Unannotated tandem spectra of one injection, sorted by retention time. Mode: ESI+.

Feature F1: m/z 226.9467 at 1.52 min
BEGIN PEAKS
	95.1309|248
	97.9855|128
	108.9874|556
	110.0628|150
	113.0588|135
	118.0666|120
	128.0503|180
	129.0446|218
	139.0575|368
	140.0575|135
	142.0686|90
	143.0628|150
	144.0982|218
	146.1254|135
	147.1079|218
	155.0582|210
	155.0980|98
	156.0691|225
	157.0751|113
	158.9633|999
	167.0589|150
	168.0818|255
	169.0708|120
	171.0929|143
	180.1151|135
	183.0844|158
	197.0962|195
	212.1180|293
END PEAKS

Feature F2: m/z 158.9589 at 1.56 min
BEGIN PEAKS
	102.0479|75
	103.0527|273
	104.0466|107
	105.0432|55
	105.0685|120
	112.0765|57
	114.0375|54
	115.0526|541
	115.0873|29
	116.0490|148
	116.9696|25
	117.0564|999
	118.0608|55
	120.0807|36
	128.0471|129
	128.0622|34
	129.0432|48
	130.0646|890
	131.0679|89
	132.0419|73
	132.0792|461
	133.0862|46
	140.0247|52
	140.0537|41
	142.0638|359
	143.0731|157
	146.0978|29
	157.0823|36
END PEAKS

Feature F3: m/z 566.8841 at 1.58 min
BEGIN PEAKS
	116.0701|145
	158.9648|114
	175.0346|236
	188.0711|81
	213.1239|148
	219.0798|74
	226.9509|251
	227.0795|92
	249.0613|999
	250.0631|113
	273.1184|284
	275.1320|134
	283.1059|783
	284.1088|176
	286.1383|72
	287.1008|130
	293.0896|212
	298.1162|67
	303.0985|415
	304.0999|64
	309.0851|388
	326.2083|81
	341.1026|72
	348.1868|111
	361.0978|63
	365.1412|91
	370.1712|551
	371.1747|80
END PEAKS

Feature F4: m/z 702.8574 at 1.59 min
BEGIN PEAKS
	130.0515|60
	175.0348|194
	188.0681|63
	213.1235|130
	215.9705|101
	227.0792|158
	229.1537|61
	249.0611|999
	250.0626|156
	264.1361|67
	273.1196|346
	286.1006|80
	287.1027|58
	293.0903|103
	297.0796|158
	309.0862|154
	367.1592|70
	370.1701|477
	371.1734|69
	374.1326|64
	385.1689|130
	441.2999|142
	442.3034|77
	497.1566|57
	499.1887|141
	522.2167|70
	620.2966|86
	640.2744|70
END PEAKS

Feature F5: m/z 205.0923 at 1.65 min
BEGIN PEAKS
	103.0536|23
	115.0533|346
	116.0589|49
	117.0565|228
	118.0642|999
	119.0675|93
	130.0645|194
	132.0799|236
	133.0839|29
	142.0644|175
	143.0720|368
	144.0798|274
	145.0832|30
	146.0594|734
	147.0629|76
	155.0597|32
	159.0919|99
	170.0605|99
	188.0704|107
END PEAKS

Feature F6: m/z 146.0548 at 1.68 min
BEGIN PEAKS
	95.0477|118
	96.9898|59
	102.0455|138
	103.0529|197
	105.0429|145
	105.0578|191
	106.0634|118
	109.0770|145
	115.0548|598
	116.0567|263
	116.9196|250
	117.0565|999
	118.0645|677
	118.0796|105
	119.0663|191
	125.1220|85
	126.0437|145
	128.0592|72
	129.0505|243
	132.0682|171
	132.0843|158
	143.0736|85
	144.0774|256
END PEAKS

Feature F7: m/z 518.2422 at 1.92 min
BEGIN PEAKS
	105.0648|116
	107.0487|58
	116.0697|293
	120.0797|52
	136.0753|138
	173.1285|46
	200.0561|50
	202.0827|103
	203.0665|103
	215.1384|124
	258.1090|42
	259.1134|89
	261.1234|999
	262.1249|142
	268.0922|68
	276.1203|43
	281.1117|57
	285.1187|123
	286.1038|335
	303.1294|78
	304.1146|158
	357.1774|81
	375.1875|112
	384.1867|55
	385.1717|191
	386.1744|42
	403.1825|125
	518.2411|52
END PEAKS

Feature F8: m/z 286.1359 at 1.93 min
BEGIN PEAKS
	110.0700|121
	111.0548|45
	113.1057|47
	116.0694|999
	117.0730|64
	118.0859|42
	120.0805|87
	121.0833|109
	127.0855|65
	129.1019|50
	130.0846|40
	132.0632|32
	141.1018|114
	143.1174|134
	146.0600|36
	171.1127|34
	173.0927|268
	174.0538|32
	187.1079|42
	188.0699|32
	191.0852|45
	192.0907|85
	193.0965|75
	194.0971|42
	204.0887|48
	211.1078|34
	221.0920|61
	286.1358|32
END PEAKS

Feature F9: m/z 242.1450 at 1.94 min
BEGIN PEAKS
	95.0563|76
	96.0800|107
	97.0632|51
	97.9691|54
	105.0685|64
	107.0484|95
	110.0703|326
	113.0168|59
	113.1074|166
	115.0524|60
	120.0562|50
	120.0798|228
	127.0546|54
	129.0655|320
	130.0666|64
	141.0102|77
	141.0659|89
	141.1019|217
	145.0060|51
	152.1422|59
	154.0734|271
	166.0626|66
	169.1330|76
	173.0358|66
	197.1279|999
	198.1342|127
	225.1216|182
	226.1280|57
END PEAKS

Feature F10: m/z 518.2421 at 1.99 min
BEGIN PEAKS
	105.0652|98
	107.0478|55
	116.0695|233
	120.0794|37
	136.0748|126
	155.0805|48
	189.0871|48
	202.0822|88
	203.0662|96
	215.1391|121
	258.1069|49
	259.1124|53
	261.1234|999
	262.1265|146
	268.0923|53
	276.1192|37
	281.1142|63
	285.1201|102
	286.1039|311
	287.1073|36
	303.1305|86
	304.1140|182
	357.1766|91
	375.1858|110
	384.1899|50
	385.1724|184
	403.1829|172
	518.2446|87
END PEAKS

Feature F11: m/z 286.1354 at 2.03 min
BEGIN PEAKS
	98.0582|26
	102.0535|41
	103.0529|45
	110.0705|104
	116.0696|999
	117.0734|43
	118.0645|40
	118.0847|25
	120.0800|68
	121.0808|33
	125.0727|26
	127.0863|25
	128.0689|33
	129.1015|74
	130.0630|35
	130.0853|34
	143.1175|187
	146.0598|29
	157.0760|34
	171.1123|35
	173.0919|153
	183.1494|36
	187.1091|53
	192.0916|77
	193.0966|43
	211.1461|33
	221.0939|54
	222.0916|31
END PEAKS

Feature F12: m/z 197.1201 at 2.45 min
BEGIN PEAKS
	97.0379|21
	98.0588|735
	99.0625|34
	99.0905|23
	100.0746|344
	101.0780|31
	109.0873|28
	110.0591|40
	112.0259|63
	124.1111|672
	125.0704|36
	125.1147|67
	126.0426|25
	126.0782|42
	127.0857|55
	137.0705|84
	141.1383|257
	152.1067|34
	153.0653|183
	154.0732|999
	155.0774|77
	169.1335|437
	170.1375|36
	180.1013|47
END PEAKS

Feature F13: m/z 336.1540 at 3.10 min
BEGIN PEAKS
	103.0204|311
	104.0216|34
	110.0699|81
	112.0749|54
	116.0707|54
	120.0473|47
	120.0807|35
	130.0482|43
	130.0868|38
	134.9554|41
	140.1059|52
	141.1016|370
	144.1013|999
	145.1051|86
	146.0975|41
	148.0435|137
	158.1008|108
	169.0975|160
	172.0963|132
	180.0767|72
	188.1100|44
	189.1215|71
	215.1024|72
	216.1046|221
	217.1079|38
	233.1335|188
	234.1321|37
	336.1585|34
END PEAKS

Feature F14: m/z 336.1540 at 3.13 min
BEGIN PEAKS
	98.0964|42
	103.0199|366
	110.0691|116
	112.0757|64
	116.0696|43
	120.0466|76
	120.0796|40
	134.0701|48
	141.1015|468
	142.1046|58
	144.1014|999
	145.1034|49
	146.1003|90
	148.0414|130
	158.1008|102
	168.1034|48
	169.0973|266
	170.1006|36
	172.0964|182
	180.0769|76
	187.1064|39
	188.1126|37
	215.1034|159
	216.1063|224
	233.1322|318
	234.1365|49
	261.1271|41
	319.1338|52
END PEAKS

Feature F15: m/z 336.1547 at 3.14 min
BEGIN PEAKS
	98.0954|40
	102.0536|55
	103.0203|336
	110.0697|108
	112.0745|66
	116.0683|40
	120.0487|55
	120.0795|44
	134.9557|65
	141.1013|392
	144.1014|999
	145.1048|56
	146.0982|68
	148.0426|138
	158.1004|90
	169.0970|244
	172.0967|145
	180.0762|91
	188.1108|55
	189.1223|58
	215.1014|129
	216.1049|267
	217.1073|39
	233.1320|383
	234.1363|68
	261.1266|47
	319.1331|61
	336.1596|56
END PEAKS

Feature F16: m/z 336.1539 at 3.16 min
BEGIN PEAKS
	102.0540|40
	103.0204|381
	110.0701|110
	112.0744|37
	116.0693|36
	120.0471|61
	130.0853|44
	134.0708|50
	140.1055|38
	141.1013|470
	142.0848|46
	144.1015|999
	145.1049|87
	146.0999|42
	148.0423|152
	158.0995|128
	168.1026|49
	169.0978|206
	172.0956|97
	180.0760|69
	188.1104|56
	189.1216|49
	197.0918|37
	215.1033|118
	216.1059|305
	233.1322|381
	261.1263|52
	319.1331|47
END PEAKS

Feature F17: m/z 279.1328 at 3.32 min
BEGIN PEAKS
	103.0201|219
	103.0520|44
	105.0332|67
	110.0705|153
	115.0532|74
	116.0699|63
	120.0534|40
	120.0801|149
	130.0861|143
	142.0400|39
	144.1021|168
	165.0699|49
	183.1495|59
	190.0774|57
	191.0858|573
	192.0934|970
	193.0964|175
	202.0775|243
	203.0859|341
	204.0928|130
	205.1005|198
	206.1526|102
	216.1060|37
	219.0803|107
	220.0885|999
	221.0917|152
	231.0806|43
	235.1115|73
END PEAKS

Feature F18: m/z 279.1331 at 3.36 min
BEGIN PEAKS
	98.0957|47
	103.0202|445
	103.0532|48
	105.0339|73
	110.0702|105
	112.0747|92
	115.0537|90
	120.0798|163
	130.0856|284
	132.1016|79
	142.0404|46
	144.1014|336
	183.1487|70
	190.0780|55
	191.0854|552
	192.0931|927
	193.0971|172
	202.0776|209
	203.0851|321
	204.0928|118
	205.1003|176
	206.1514|125
	216.1052|112
	219.0797|71
	220.0885|999
	221.0924|182
	235.1125|71
	262.1108|96
END PEAKS

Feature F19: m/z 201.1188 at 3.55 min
BEGIN PEAKS
	95.0492|240
	96.0870|240
	97.0254|318
	98.0588|500
	105.0697|539
	106.0119|272
	110.0692|370
	115.0564|513
	117.0563|487
	118.0663|973
	119.0626|285
	122.0836|311
	124.1116|636
	127.0508|285
	128.0596|454
	130.0671|318
	134.9800|584
	137.1067|350
	140.0463|389
	144.0820|253
	146.0583|584
	154.0749|999
	156.0788|448
	159.0918|240
	178.0760|435
	190.0772|311
	197.1273|856
	199.1218|279
END PEAKS

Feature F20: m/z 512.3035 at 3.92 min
BEGIN PEAKS
	102.0542|28
	116.0697|225
	120.0800|26
	129.1023|37
	169.1342|60
	173.1284|145
	187.1084|22
	197.1292|51
	201.1234|203
	213.1236|999
	214.1269|107
	229.1181|40
	286.1411|30
	300.1559|21
	300.1914|28
	312.1921|57
END PEAKS

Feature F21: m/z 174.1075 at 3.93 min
BEGIN PEAKS
	95.0591|137
	97.9943|184
	103.0540|146
	104.0482|165
	105.0440|99
	106.0276|132
	108.9592|113
	110.0696|184
	111.0899|184
	115.0537|415
	116.0039|132
	117.0558|613
	118.0635|476
	119.0627|141
	127.0943|132
	128.0497|999
	128.1082|264
	129.0430|189
	130.0641|207
	131.0687|151
	132.0421|589
	132.0647|151
	132.1023|170
	133.0448|203
	133.0772|108
	144.0648|113
	146.0669|151
	170.0744|104
END PEAKS

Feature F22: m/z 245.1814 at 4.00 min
BEGIN PEAKS
	97.0628|67
	100.0740|52
	101.0229|50
	102.0531|43
	104.0516|135
	110.0694|140
	116.0699|45
	120.0804|185
	127.1204|40
	128.0698|45
	128.1060|622
	129.0720|52
	129.1019|38
	130.0507|104
	132.1011|999
	133.1063|60
	139.0872|42
	142.0851|70
	155.1163|42
	156.1017|70
	160.1105|62
	167.1559|46
	168.1570|45
	174.1133|41
	179.0114|35
	184.0725|43
	195.1484|63
	228.1591|53
END PEAKS

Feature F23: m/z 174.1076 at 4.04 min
BEGIN PEAKS
	95.0410|180
	96.0433|284
	97.0389|180
	100.0726|303
	102.0445|245
	102.0680|200
	104.0495|303
	110.0577|180
	115.0535|245
	117.0556|297
	118.0648|999
	119.0655|180
	120.9359|258
	128.0586|541
	128.1059|393
	129.0448|309
	129.0697|284
	132.0445|780
	132.1021|193
	142.0658|316
	142.9009|825
	146.0595|206
	149.1051|412
	150.1139|206
	155.0585|406
	163.1221|180
	170.0957|251
	172.0756|309
END PEAKS

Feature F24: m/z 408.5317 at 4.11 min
BEGIN PEAKS
	102.0539|47
	110.0701|34
	116.0699|280
	129.1011|43
	131.1182|37
	148.0621|32
	169.1346|31
	171.1491|27
	178.0610|61
	195.1135|37
	196.0942|186
	197.1285|146
	211.1442|96
	213.1235|999
	214.1259|102
	215.1374|48
	242.1499|77
	251.1406|41
	296.1968|86
	312.1929|29
	323.1968|50
	369.2021|32
	371.2156|55
	389.2274|35
	394.1991|34
	402.8656|35
	405.1607|38
	406.1595|34
END PEAKS

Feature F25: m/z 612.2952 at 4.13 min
BEGIN PEAKS
	102.0534|46
	110.0705|50
	116.0700|170
	118.0854|42
	120.0637|25
	120.0804|26
	129.1019|63
	130.0480|20
	159.0788|22
	181.0965|39
	183.1136|49
	185.0921|75
	197.1265|40
	201.1257|21
	203.1032|45
	209.0923|28
	211.1442|24
	213.1234|999
	214.1262|97
	215.1377|31
	229.1184|68
	284.1605|131
	285.1620|25
	302.1710|77
	312.1933|20
	338.1334|22
	401.2370|45
	612.2999|36
END PEAKS

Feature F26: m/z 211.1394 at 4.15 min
BEGIN PEAKS
	96.0432|23
	97.0629|24
	98.0588|694
	99.0621|57
	99.0903|25
	110.0595|24
	112.0259|58
	113.0701|28
	114.0903|296
	115.0931|23
	125.0701|27
	126.0425|25
	126.0777|53
	126.1273|21
	127.0860|68
	137.0702|55
	138.1272|435
	139.1306|48
	153.0655|153
	154.0733|999
	155.0777|97
	155.1539|179
	156.1576|26
	166.1225|23
	183.1493|367
	184.1525|54
	194.1178|47
END PEAKS

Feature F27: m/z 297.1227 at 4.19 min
BEGIN PEAKS
	103.0532|141
	107.0487|48
	110.0698|47
	114.0532|39
	115.0208|56
	116.0698|457
	117.0721|38
	120.0798|999
	121.0829|66
	128.0485|168
	129.1006|35
	130.0649|96
	131.0484|48
	132.0800|141
	142.0651|36
	144.0796|150
	146.0596|618
	147.0623|38
	157.1327|211
	159.0919|180
	162.0918|37
	166.0859|126
	186.0916|60
	192.0665|49
	211.0872|36
	234.0945|66
	238.0899|86
	280.1004|93
END PEAKS

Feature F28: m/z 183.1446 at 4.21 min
BEGIN PEAKS
	97.9669|82
	98.0591|26
	103.0546|30
	105.0428|30
	109.0747|35
	110.0588|33
	115.0532|999
	116.0564|65
	117.0552|22
	118.0662|30
	120.0809|45
	121.0747|64
	122.0819|32
	129.0676|43
	130.0654|26
	135.0910|111
	136.0961|28
	138.1266|79
	140.0486|47
	141.0583|50
	142.0648|128
	154.0663|24
	156.0807|35
	162.0935|27
	167.0616|23
	168.0681|94
	181.0788|58
	181.0945|34
END PEAKS

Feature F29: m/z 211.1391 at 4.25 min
BEGIN PEAKS
	96.0434|50
	96.0806|30
	97.0392|21
	98.0589|653
	99.0622|45
	99.0905|22
	109.0863|30
	110.0589|54
	112.0262|56
	113.0709|40
	114.0903|546
	115.0936|45
	126.0413|37
	126.0784|55
	127.0857|64
	137.0708|61
	138.1273|528
	139.0854|44
	139.1311|51
	140.0486|33
	153.0657|131
	154.0732|999
	155.0765|76
	155.1538|187
	166.1224|61
	183.1495|322
	184.1501|42
	194.1188|53
END PEAKS

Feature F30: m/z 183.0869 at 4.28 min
BEGIN PEAKS
	115.0534|999
	116.0553|98
	128.0606|27
	129.0697|31
	140.0490|58
	141.0563|47
	142.0642|119
	154.0646|47
	155.0714|23
	156.0796|23
	167.0615|32
	168.0680|127
	181.0762|36
END PEAKS

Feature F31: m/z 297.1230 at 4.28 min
BEGIN PEAKS
	103.0535|146
	107.0476|45
	110.0702|96
	114.0539|47
	115.0206|48
	115.0532|46
	116.0703|122
	120.0799|999
	121.0825|93
	128.0492|150
	129.0519|42
	130.0643|76
	131.0479|39
	132.0809|129
	136.0751|90
	144.0800|124
	146.0595|663
	147.0622|80
	159.0920|234
	162.0930|49
	166.0863|132
	170.0606|44
	186.0918|84
	192.0653|85
	234.0948|110
	238.0893|156
	280.1008|102
	283.1085|45
END PEAKS

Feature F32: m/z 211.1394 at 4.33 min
BEGIN PEAKS
	95.0718|24
	96.0799|56
	98.0588|771
	99.0628|53
	110.0593|86
	112.0265|35
	114.0904|999
	115.0935|66
	122.0823|25
	125.0699|34
	126.0773|38
	127.0862|98
	137.0699|32
	138.1270|603
	139.1301|66
	153.0654|109
	154.0731|498
	155.0762|34
	155.1543|89
	166.1226|108
	183.1496|329
	184.1523|39
	194.1170|85
END PEAKS

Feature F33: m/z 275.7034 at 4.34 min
BEGIN PEAKS
	95.0596|61
	100.0743|20
	112.0861|214
	114.0905|999
	115.0938|65
	120.0798|90
	142.0857|674
	143.0891|46
	166.0867|38
	185.1650|65
	213.1598|259
	214.1634|31
	225.1714|138
	229.1339|21
END PEAKS

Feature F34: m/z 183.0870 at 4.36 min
BEGIN PEAKS
	115.0535|999
	116.0564|107
	128.0607|39
	129.0691|23
	138.1288|32
	140.0493|49
	141.0562|41
	142.0648|112
	143.0691|25
	154.0643|28
	156.0793|28
	167.0602|39
	168.0677|142
	181.0756|27
END PEAKS

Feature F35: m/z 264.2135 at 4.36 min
BEGIN PEAKS
	100.0748|23
	103.0205|42
	112.0747|22
	114.0907|999
	115.0939|53
	116.0692|114
	120.0807|89
	130.0856|27
	136.0738|32
	142.0858|562
	143.0892|59
	150.1292|158
	182.1166|20
	185.1649|187
	186.1690|33
	192.0916|23
	196.1344|61
	202.0897|27
	202.1912|153
	213.1604|328
	214.1638|49
	217.0752|30
	220.0879|31
	248.0954|40
	262.0981|164
END PEAKS

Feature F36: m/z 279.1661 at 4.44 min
BEGIN PEAKS
	95.0599|48
	103.0526|63
	105.0333|29
	107.0493|27
	112.0856|104
	114.0904|682
	115.0933|59
	120.0800|999
	121.0837|82
	131.0481|34
	136.0754|48
	142.0858|161
	160.0504|45
	166.0865|215
	190.0785|29
	191.0859|234
	192.0929|375
	193.0962|62
	202.0780|71
	203.0854|141
	204.0919|60
	205.1006|85
	213.1594|38
	219.0814|31
	220.0879|414
	221.0922|71
	231.0828|28
	244.2150|27
END PEAKS

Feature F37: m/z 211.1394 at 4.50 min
BEGIN PEAKS
	98.0590|207
	103.0533|283
	114.0904|82
	120.0799|999
	121.0833|86
	127.0857|26
	138.1268|114
	154.0729|76
	183.1496|36
END PEAKS

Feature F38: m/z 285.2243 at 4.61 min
BEGIN PEAKS
	100.0747|37
	100.1111|34
	114.0904|999
	115.0935|67
	128.1060|25
	131.1286|56
	141.1128|84
	142.0857|677
	143.0890|61
	156.1107|25
	185.1648|139
	213.1598|231
	214.1631|28
	221.0918|24
	227.1861|139
	244.2133|559
	245.2158|70
END PEAKS

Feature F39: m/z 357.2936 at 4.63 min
BEGIN PEAKS
	98.0589|43
	103.0530|54
	116.0697|584
	117.0728|31
	120.0799|999
	121.0832|85
	213.1233|607
	214.1267|70
	217.1335|661
	218.1366|92
	245.1285|147
	263.1395|94
END PEAKS

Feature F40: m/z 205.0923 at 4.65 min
BEGIN PEAKS
	103.0526|174
	106.0632|60
	115.0537|224
	116.0477|62
	117.0561|319
	118.0633|336
	120.0544|102
	120.0792|999
	123.0949|52
	127.0523|53
	128.0515|73
	130.0642|368
	132.0785|118
	135.0933|65
	137.0503|50
	142.0410|53
	143.0716|118
	144.0797|204
	146.0586|233
	149.1093|52
	155.0602|115
	160.0739|53
	164.1321|76
	170.0589|75
	178.0749|53
	190.0784|59
	202.0767|126
	203.0846|70
END PEAKS

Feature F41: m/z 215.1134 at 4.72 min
BEGIN PEAKS
	96.0433|193
	98.0586|243
	103.0531|308
	105.0664|64
	111.0380|53
	114.0546|54
	114.0910|100
	115.0544|96
	116.0496|62
	117.0553|93
	118.0639|65
	120.0793|164
	124.0623|69
	130.0647|134
	132.0441|57
	132.0806|162
	134.0867|59
	138.1264|56
	160.1121|999
	161.1157|144
	170.0959|286
	187.1224|557
	188.1271|91
	189.0695|57
	191.0843|125
	197.1063|100
	211.1388|88
	215.1165|89
END PEAKS

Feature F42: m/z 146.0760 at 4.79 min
BEGIN PEAKS
	99.0989|54
	100.0061|90
	103.0505|111
	104.0491|104
	105.0435|218
	107.9113|75
	112.0457|50
	115.0522|347
	116.0443|75
	117.0562|985
	118.0424|43
	118.0643|999
	119.0479|75
	119.0697|97
	131.0479|36
	138.0321|43
	144.0342|29
	144.0809|125
END PEAKS

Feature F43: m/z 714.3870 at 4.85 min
BEGIN PEAKS
	116.0695|400
	183.1494|375
	187.0716|112
	197.1289|151
	199.1078|110
	211.1442|511
	213.1238|574
	214.1268|251
	217.1182|570
	230.1127|98
	294.1804|105
	298.1761|219
	299.1809|158
	312.1923|865
	313.1953|181
	397.2456|155
	398.2487|260
	399.2505|144
	427.2554|999
	428.2590|216
	496.2772|104
	496.3123|125
	497.3167|255
	498.3195|288
	597.3238|305
	598.3267|118
	710.4339|139
	712.3868|184
END PEAKS

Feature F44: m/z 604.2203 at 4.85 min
BEGIN PEAKS
	116.0698|138
	169.1336|256
	197.1286|552
	198.1319|55
	213.1233|999
	214.1266|99
	217.1338|67
	245.1289|72
	296.1971|601
	297.1999|82
	312.1918|60
	360.1920|63
	367.2708|104
	395.2657|286
	396.2684|58
	492.3181|32
END PEAKS

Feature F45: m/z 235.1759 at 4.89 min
BEGIN PEAKS
	96.0430|77
	96.0767|62
	103.0534|396
	105.0334|59
	105.0687|744
	107.0257|52
	110.0705|65
	112.0766|69
	120.0087|69
	120.0803|999
	129.0691|85
	130.0659|139
	131.0684|52
	132.0684|63
	134.0594|69
	138.0551|85
	141.0503|57
	142.0653|75
	144.0820|85
	149.0166|63
	152.0691|77
	154.0662|62
	168.0896|69
	175.0850|55
	182.0784|65
	187.0914|82
	191.0879|74
	194.1158|55
END PEAKS

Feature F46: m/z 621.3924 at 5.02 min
BEGIN PEAKS
	102.0539|42
	116.0697|385
	120.0796|28
	129.1009|47
	133.0603|44
	147.0759|27
	183.1494|133
	185.1644|35
	197.1293|60
	199.1437|38
	211.1078|86
	211.1438|312
	213.1233|999
	213.1596|86
	214.1271|135
	215.1395|44
	244.0925|44
	310.2138|256
	311.2150|90
	312.1930|56
	312.2263|41
	343.1622|55
	381.2868|80
	407.2657|27
	409.2805|169
	410.2838|51
	454.1920|47
	621.3956|59
END PEAKS

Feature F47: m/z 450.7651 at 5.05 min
BEGIN PEAKS
	110.0704|245
	116.0696|999
	120.0804|69
	128.0706|104
	149.0724|76
	184.1075|107
	192.1025|92
	201.1237|68
	211.1454|142
	212.1023|253
	213.1237|437
	221.1125|107
	222.1228|103
	235.1199|85
	251.1481|95
	253.1274|122
	305.1858|82
	322.2137|65
	325.1854|89
	336.6988|62
	393.2367|137
	394.2279|649
	394.7298|251
	422.2403|85
	447.2820|82
	449.1919|64
	449.2321|68
	450.7695|826
END PEAKS

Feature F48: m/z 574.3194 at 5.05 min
BEGIN PEAKS
	110.0701|155
	116.0693|320
	120.0804|188
	129.1021|75
	183.1499|895
	184.1524|172
	211.1442|673
	212.1487|95
	213.1236|249
	215.1391|102
	217.1336|532
	218.1350|99
	229.1549|45
	233.1501|176
	243.1348|117
	245.1287|477
	246.1302|64
	312.1913|125
	330.2029|999
	331.2055|204
	342.1816|150
	350.1337|114
	356.2180|53
	427.2729|45
	455.2656|78
	477.2690|88
	572.2457|49
	574.3243|246
END PEAKS

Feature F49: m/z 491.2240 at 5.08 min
BEGIN PEAKS
	102.0539|26
	104.0516|61
	116.0698|242
	117.0733|22
	120.0794|82
	206.1008|53
	213.1235|999
	213.1589|58
	214.1266|121
	217.1342|21
	251.1211|110
	279.1180|35
END PEAKS

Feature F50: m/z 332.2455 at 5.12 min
BEGIN PEAKS
	95.0591|76
	112.0860|385
	113.0888|20
	114.0904|741
	115.0937|55
	142.0857|999
	143.0890|80
	150.1292|53
	185.1649|168
	186.1682|21
	196.1332|145
	213.1597|340
	214.1627|39
	220.1679|144
	225.1709|257
	226.1736|40
	227.1755|97
	255.1705|74
	276.7102|65
	277.2112|32
	326.2439|468
	327.2474|86
	332.2497|61
END PEAKS

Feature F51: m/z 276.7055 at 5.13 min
BEGIN PEAKS
	120.0794|27
	130.0657|42
	132.0788|28
	132.1002|49
	135.0264|26
	142.0407|27
	144.0802|52
	168.0812|65
	169.0879|22
	190.0785|32
	191.0838|48
	192.0936|380
	196.1129|41
	197.1284|40
	200.1443|36
	202.0784|29
	203.0858|142
	204.0938|64
	205.1016|132
	219.0801|43
	220.0885|999
	221.0951|31
	227.1778|33
	231.0795|25
	235.1124|147
	256.1341|68
	263.1070|28
	273.1810|58
END PEAKS

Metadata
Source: Photorhabdus or Xenorhabdus
MS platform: impact
Study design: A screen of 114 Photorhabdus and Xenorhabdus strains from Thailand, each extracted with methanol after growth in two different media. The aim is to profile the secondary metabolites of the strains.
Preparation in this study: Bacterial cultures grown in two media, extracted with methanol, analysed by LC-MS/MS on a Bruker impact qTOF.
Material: bacterial culture extract
Extract: methanol
Method: Bruker impact qTOF LC-MS/MS
Title: PhotoXeno Thai screen
